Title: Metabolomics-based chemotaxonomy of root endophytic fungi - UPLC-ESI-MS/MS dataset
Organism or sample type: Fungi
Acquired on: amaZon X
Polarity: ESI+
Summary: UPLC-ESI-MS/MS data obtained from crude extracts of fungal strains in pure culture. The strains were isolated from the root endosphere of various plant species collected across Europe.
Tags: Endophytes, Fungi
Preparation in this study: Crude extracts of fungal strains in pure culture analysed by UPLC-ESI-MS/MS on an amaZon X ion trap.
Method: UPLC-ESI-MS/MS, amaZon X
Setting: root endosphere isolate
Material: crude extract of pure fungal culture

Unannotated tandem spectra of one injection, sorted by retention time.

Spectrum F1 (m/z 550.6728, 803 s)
m/z I
282.2985 62
294.2538 999
295.2693 216
300.2779 192
505.1536 46
532.4650 78

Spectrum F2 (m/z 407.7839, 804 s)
m/z I
173.1458 197
225.1048 347
239.1577 146
247.1099 151
265.0858 184
305.1555 151
319.1987 235
323.1669 172
325.1588 182
371.2141 189
372.1976 204
389.2119 999
390.2223 217
391.2260 168

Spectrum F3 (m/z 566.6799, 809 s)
m/z I
313.2789 47
341.2995 774
342.3271 183
355.2174 85
359.3755 54
385.7549 62
387.2161 999
387.7054 410
388.2110 722
388.7403 238
415.2076 81
507.2696 111
549.5298 65
551.3563 146

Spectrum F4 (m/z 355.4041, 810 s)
m/z I
173.1413 231
187.1770 282
213.1853 335
215.1402 322
229.1890 249
231.1597 443
255.1926 999
256.2471 407
257.1274 242
295.1837 364
309.2287 859
310.2753 225
319.2134 263
337.2207 967

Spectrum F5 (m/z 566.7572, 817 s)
m/z I
305.0357 236
327.1843 107
447.1370 62
507.2703 68
511.2153 55
511.4308 74
546.9955 110
547.3090 110
547.9955 94
548.4420 146
548.9463 102
549.3268 84
550.3942 97
551.3062 999

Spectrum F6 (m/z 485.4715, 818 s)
m/z I
170.9280 237
214.1156 275
255.2005 828
256.1492 999
283.2191 497
305.0712 238
330.1468 277
425.1164 348
438.3029 262
447.7718 242
465.2984 379
466.3971 886
469.2845 536
483.2979 887

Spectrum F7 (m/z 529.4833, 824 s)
m/z I
270.3021 539
271.2805 999
272.2676 260
300.2463 99
301.2746 125
411.3161 117
448.1449 131
449.2120 135
473.2700 98
509.5811 91
510.4255 89
510.9995 76
512.3223 218
513.2931 92

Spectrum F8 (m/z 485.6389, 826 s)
m/z I
210.1002 351
238.1186 400
258.1924 410
305.0699 752
427.2120 355
429.2758 329
442.3068 948
443.3064 722
450.4913 327
466.3380 999
467.2020 414
467.4900 598
469.3784 301
474.9932 405

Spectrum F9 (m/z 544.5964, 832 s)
m/z I
161.0698 557
162.0701 58
178.0667 259
203.0077 51
215.9923 44
220.0686 50
230.0659 169
231.0856 43
247.2210 140
248.0447 999
249.0810 187
265.2459 386
266.1791 81
512.2627 82

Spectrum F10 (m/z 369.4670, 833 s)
m/z I
187.1501 349
227.1491 585
229.1826 508
231.1538 340
245.1410 355
255.1468 297
269.2006 612
270.2086 740
273.1539 277
309.2415 342
323.2595 999
324.2653 472
333.2360 472
351.1674 758

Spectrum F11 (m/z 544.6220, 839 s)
m/z I
161.0632 487
178.0473 236
202.0892 132
208.0796 153
248.0511 999
249.0455 170
265.2652 312
269.2342 127
314.1670 100
503.9945 114
514.2389 133
525.2523 198
527.2362 182
542.4397 117

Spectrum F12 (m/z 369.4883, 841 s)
m/z I
199.1737 223
215.1459 248
225.1106 232
227.1142 294
229.1594 256
245.1988 349
255.1509 351
269.2251 797
270.2169 363
309.2316 410
323.2190 724
324.2838 999
325.3935 224
351.2283 541

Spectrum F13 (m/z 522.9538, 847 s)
m/z I
270.3369 819
271.3301 87
298.3238 999
299.3602 197

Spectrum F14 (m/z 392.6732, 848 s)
m/z I
113.0563 138
149.0130 999
167.0287 321
260.2054 228
260.8030 174
267.1545 116
268.1915 619
269.1627 234
278.8132 418
279.0668 466
280.1060 136
281.0887 145
309.2210 131
335.2169 119

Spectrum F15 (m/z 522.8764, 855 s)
m/z I
255.1684 91
268.2138 57
271.2473 130
298.3710 999
299.3441 209
395.1468 55
419.3425 62
476.1705 58
481.0803 54
503.1613 80
504.3108 58
505.0370 54
505.2979 99
521.2644 80

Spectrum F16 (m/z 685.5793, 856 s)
m/z I
405.2107 205
429.0559 443
430.0109 189
435.0990 244
514.3008 221
515.3528 682
561.2992 282
639.1564 200
648.9659 280
649.3220 458
651.3625 326
667.3848 382
668.3465 203
683.3668 999

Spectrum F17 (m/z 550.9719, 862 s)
m/z I
296.3497 57
298.3357 999
299.3505 155

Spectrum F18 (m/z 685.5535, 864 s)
m/z I
387.1177 179
405.2034 181
428.9783 486
430.1375 175
515.2416 579
599.2328 191
615.3495 184
631.9281 185
650.4329 256
665.3803 203
666.2374 237
667.3358 430
669.4966 196
683.3806 999

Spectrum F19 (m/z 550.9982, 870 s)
m/z I
296.2188 40
298.3695 999

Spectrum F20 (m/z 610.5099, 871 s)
m/z I
268.9323 78
284.9371 58
355.0299 999
356.0146 340
357.0212 159

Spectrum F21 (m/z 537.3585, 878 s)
m/z I
197.0935 115
213.1104 81
255.1079 999
256.1635 109
491.3348 380
492.3831 76
517.3140 46

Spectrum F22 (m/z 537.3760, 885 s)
m/z I
197.0674 118
213.1075 62
255.1177 999
256.1633 68
477.4362 67
491.3161 56
497.2124 108
502.5150 232
503.4967 109
518.4728 97
519.4724 72
520.4573 258
521.4564 174
535.2504 69

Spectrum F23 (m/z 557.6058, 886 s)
m/z I
371.1461 999
372.1700 290
431.2098 128
459.2328 106
497.2397 161
511.3868 127
513.3235 211
538.3517 163
538.6746 112
539.1853 334
539.4626 328
540.2869 200
541.0486 190
541.5443 118

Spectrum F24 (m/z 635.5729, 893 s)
m/z I
228.0102 137
243.1082 460
410.3411 189
523.2665 218
563.3270 106
575.3813 95
578.3049 540
579.3035 770
580.2086 127
618.4380 160
620.3043 999
621.3433 422
622.3377 182
633.3539 854

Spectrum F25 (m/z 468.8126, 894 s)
m/z I
242.1278 372
283.1823 749
299.2245 538
327.2208 776
335.1032 397
337.0806 770
339.1643 999
341.1374 355
355.0818 524
399.2365 318
405.1942 390
427.2874 343
433.2808 342
451.3258 585

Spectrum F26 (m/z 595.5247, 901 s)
m/z I
255.1083 312
271.1489 144
313.1677 999
314.1609 180

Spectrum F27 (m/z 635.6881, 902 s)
m/z I
243.0523 539
283.3101 246
377.2570 211
409.0413 353
410.2533 512
578.2923 999
579.3069 755
616.4897 250
617.3723 529
618.4128 271
620.3052 896
620.8941 198
621.3515 279
633.3158 520

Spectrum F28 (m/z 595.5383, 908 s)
m/z I
255.1138 266
271.1588 166
313.1672 999
314.1918 222
317.1968 47
593.3993 55

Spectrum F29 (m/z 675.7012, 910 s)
m/z I
283.2598 441
336.1805 641
419.1733 473
463.1684 635
481.2372 999
545.3467 491
549.1259 535
563.2117 720
603.2885 528
615.4382 423
631.2557 488
656.4011 450
657.2107 496
658.3561 472

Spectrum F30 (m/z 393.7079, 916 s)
m/z I
199.0994 72
211.1030 75
251.1371 81
253.1603 46
267.1335 223
268.1422 999
269.1704 332
283.2153 53
309.1835 60
335.2318 130
375.3127 56

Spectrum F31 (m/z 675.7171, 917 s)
m/z I
263.0986 207
284.9986 49
419.1520 464
420.2025 91
497.2466 63
541.2859 999
542.2980 204
671.3036 43

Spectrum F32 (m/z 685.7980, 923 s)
m/z I
233.1158 521
339.3013 145
354.2703 161
356.1470 243
386.8854 54
394.2104 396
517.2396 182
531.5220 368
575.3657 294
620.3968 999
627.2100 424
629.2408 465
639.5829 191
683.5847 692

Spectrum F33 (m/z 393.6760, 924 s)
m/z I
199.1745 56
211.1630 65
227.1697 59
241.0968 42
251.1214 51
267.2296 228
268.1691 999
269.1506 300
270.1746 44
309.2208 67
335.2393 178
375.3279 57

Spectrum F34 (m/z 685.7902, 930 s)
m/z I
301.0551 423
347.3031 455
354.2673 411
354.4303 571
354.9597 545
387.0863 392
429.1800 999
430.1621 539
518.6171 399
550.3344 826
555.1466 507
640.0969 548
647.2405 535
649.1469 425

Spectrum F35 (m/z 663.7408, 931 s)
m/z I
495.2371 109
496.2715 52
551.2550 739
552.2501 287
553.2395 76
607.3030 999
608.2708 413
609.2435 58

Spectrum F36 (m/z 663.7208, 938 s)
m/z I
495.2402 149
496.2550 64
551.2854 592
552.2527 221
553.2004 41
607.2972 999
608.2753 384
609.3356 50
661.5031 50

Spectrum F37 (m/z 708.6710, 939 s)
m/z I
607.3024 233
608.3295 96
663.3826 999
663.7539 61
664.3120 386
689.2759 47

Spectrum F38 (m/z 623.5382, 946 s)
m/z I
337.1862 113
367.3344 462
368.1845 178
395.3092 179
519.3074 156
520.3031 111
520.5352 86
547.0801 190
547.3456 395
578.3204 134
579.2227 103
607.2795 94
619.2518 92
621.4756 999

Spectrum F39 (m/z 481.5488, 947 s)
m/z I
283.1440 97
325.1724 141
355.1943 999
356.1681 180
465.2003 47

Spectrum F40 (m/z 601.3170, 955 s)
m/z I
283.2516 233
319.0844 135
349.1732 999
350.1424 100
415.2068 508
416.1738 143
459.3261 190
545.2765 106
557.1469 92
581.4974 104
583.3513 162
584.3007 128
585.2853 148
599.4387 970

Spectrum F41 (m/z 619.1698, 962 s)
m/z I
255.2954 147
283.2280 999
284.3065 270
437.1718 399
445.3427 98
560.4238 86
599.3597 238
600.3900 180
600.8636 93
601.3561 270
602.0802 85
602.9160 100
603.2909 440
617.3430 386

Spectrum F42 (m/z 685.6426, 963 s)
m/z I
352.2719 84
429.0107 154
430.2120 97
459.1891 165
515.3666 131
571.3621 109
617.4476 247
627.4738 86
640.2467 189
641.2250 145
667.9503 111
669.0533 89
669.3790 147
683.3627 999

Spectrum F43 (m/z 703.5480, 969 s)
m/z I
335.0444 222
409.2408 287
418.2001 236
419.0757 230
460.1935 235
477.1545 349
503.2413 999
504.2285 240
533.2900 271
577.2457 268
684.7670 219
686.3602 463
701.3588 996
701.5720 555

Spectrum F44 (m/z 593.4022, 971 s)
m/z I
337.2213 222
458.7376 114
475.3005 111
509.1891 364
524.6448 194
547.2833 342
573.7433 107
574.4019 395
575.2582 530
575.9208 118
576.2684 127
578.4136 104
591.3061 999
591.5914 238

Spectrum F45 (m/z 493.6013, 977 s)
m/z I
261.1963 63
269.1178 142
381.2579 999
382.2458 215
383.1999 48
475.3369 102

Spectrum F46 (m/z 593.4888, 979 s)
m/z I
271.1146 272
309.2044 324
315.1150 314
424.6660 263
463.2666 432
509.1815 999
547.4619 715
574.2770 614
575.1486 358
575.4355 434
575.6064 259
577.4147 546
591.3801 601
591.5659 425

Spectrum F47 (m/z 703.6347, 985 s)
m/z I
263.0705 178
391.0909 77
419.2102 660
420.1791 104
421.1492 68
558.5228 83
561.2405 71
569.3805 999
570.3223 283
629.1515 58
665.9294 56
685.3844 77
693.4265 62
701.4924 67

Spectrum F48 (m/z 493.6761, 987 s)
m/z I
243.0377 171
261.0902 180
265.2574 144
279.1498 121
381.1678 999
382.2180 173
439.1740 212
447.2589 184
472.8099 169
473.3484 166
474.4232 124
474.9388 126
475.3195 298
476.3648 250

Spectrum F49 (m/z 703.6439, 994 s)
m/z I
263.0572 239
265.1030 298
419.1599 486
439.2904 291
503.1295 999
569.3494 592
570.3364 336
577.2867 308
583.2008 246
660.1790 244
685.3430 797
686.3849 298
701.3897 555
701.7970 538

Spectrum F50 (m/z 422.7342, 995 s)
m/z I
134.0951 225
148.1129 112
195.0763 70
296.1944 67
322.1664 78
323.1873 43
336.2437 999
337.2450 323
350.2499 109
351.2293 61

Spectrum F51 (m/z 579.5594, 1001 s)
m/z I
257.1468 118
324.2037 111
326.2315 169
329.2175 139
341.1799 182
469.1988 138
481.2410 105
532.3157 177
535.0845 104
560.4381 311
561.3353 337
562.4908 254
563.2291 135
577.4247 999

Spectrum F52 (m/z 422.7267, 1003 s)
m/z I
134.1035 89
148.1347 77
296.2660 56
322.2558 103
336.2451 999
337.2231 299
338.2935 42
350.2520 155
351.2602 81

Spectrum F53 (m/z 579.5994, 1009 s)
m/z I
226.8899 252
297.2064 244
309.1808 179
310.2632 232
411.6877 246
484.3658 195
507.2096 215
512.0880 184
521.3674 260
522.2596 183
560.3281 469
561.4893 240
562.4458 999
563.2626 212

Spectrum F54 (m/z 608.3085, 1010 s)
m/z I
347.2118 41
351.2416 50
354.9714 303
551.1857 42
591.2749 42
603.4371 154
604.5140 76
605.4459 859
606.4076 999

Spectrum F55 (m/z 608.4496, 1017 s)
m/z I
284.9695 49
355.0123 324
551.1699 45
590.4412 54
606.4390 999

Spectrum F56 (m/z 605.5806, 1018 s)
m/z I
255.2143 206
265.2111 256
341.1885 294
437.1254 659
495.1767 262
518.1576 241
545.3003 317
559.2727 552
560.2599 303
563.2800 210
587.3859 594
588.2811 222
603.3389 999
603.4959 226

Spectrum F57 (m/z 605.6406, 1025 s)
m/z I
255.1972 332
269.1930 561
291.1470 307
319.1408 394
349.2062 690
432.2675 358
437.1815 999
438.2029 741
447.2479 357
517.5072 458
563.1764 328
586.3127 899
588.0106 434
588.4298 684

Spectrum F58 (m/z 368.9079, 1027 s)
m/z I
324.2886 999
325.3368 269
349.1470 51

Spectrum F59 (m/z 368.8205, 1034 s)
m/z I
324.3122 999
325.3034 156
349.1529 101

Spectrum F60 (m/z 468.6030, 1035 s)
m/z I
177.1366 200
239.1042 290
283.1570 999
284.1294 247
299.2245 244
311.0249 176
327.1419 168
339.1127 407
355.0308 209
385.2309 182
406.2366 182
409.3029 208
434.2324 222
451.3088 691
